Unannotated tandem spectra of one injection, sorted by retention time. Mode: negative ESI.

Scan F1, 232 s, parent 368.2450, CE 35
199.044 221
224.076 592
268.066 265
290.959 115
296.097 620
324.091 999

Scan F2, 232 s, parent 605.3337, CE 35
89.023 185
97.000 175
100.933 999
115.920 545
158.975 902
159.069 181
192.047 163
211.942 167
264.108 159
435.163 186
459.399 152

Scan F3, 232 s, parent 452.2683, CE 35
200.949 999
299.362 829
308.046 907
406.362 942

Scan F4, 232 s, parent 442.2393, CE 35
106.069 703
151.120 841
162.027 763
178.827 749
363.956 925
423.460 999
430.903 918

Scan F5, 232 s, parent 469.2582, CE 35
74.963 351
112.985 374
157.934 408
315.061 397
331.995 319
333.072 999
423.123 731

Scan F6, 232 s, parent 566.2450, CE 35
80.062 63
100.933 967
115.920 485
158.974 999
174.066 66
177.970 69
178.977 63
190.970 66
331.756 66

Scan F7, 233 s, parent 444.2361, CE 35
81.035 876
93.095 855
134.002 779
153.929 903
270.298 881
283.052 865
346.226 982
421.674 999

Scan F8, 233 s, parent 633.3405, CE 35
185.008 999
189.106 959
366.092 879
377.184 853
440.505 932
589.172 970

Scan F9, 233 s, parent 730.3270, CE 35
92.859 216
100.934 629
115.920 446
126.936 216
150.115 203
158.975 487
208.087 215
324.307 230
369.412 242
393.112 265
414.337 264
462.288 999
511.621 266
552.338 937
594.385 656
684.435 825

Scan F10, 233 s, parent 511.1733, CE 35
102.956 538
112.985 330
238.930 276
278.297 171
315.060 254
326.761 179
333.072 999
465.168 945
465.723 186

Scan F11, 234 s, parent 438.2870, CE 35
67.955 840
77.897 968
124.030 999
139.007 893

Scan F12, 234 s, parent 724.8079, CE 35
118.058 441
122.085 448
248.899 712
354.229 485
452.861 999
716.501 479

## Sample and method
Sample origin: Homo sapiens
MS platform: Obitrap ID-X Tribrid
Run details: time: 2-10 days (fresh, pre-placement); method: HILIC, negative ESI, metabolomics; decomposition stage: Fresh; clinical group: deceased body donor; material: tibial bone
Project: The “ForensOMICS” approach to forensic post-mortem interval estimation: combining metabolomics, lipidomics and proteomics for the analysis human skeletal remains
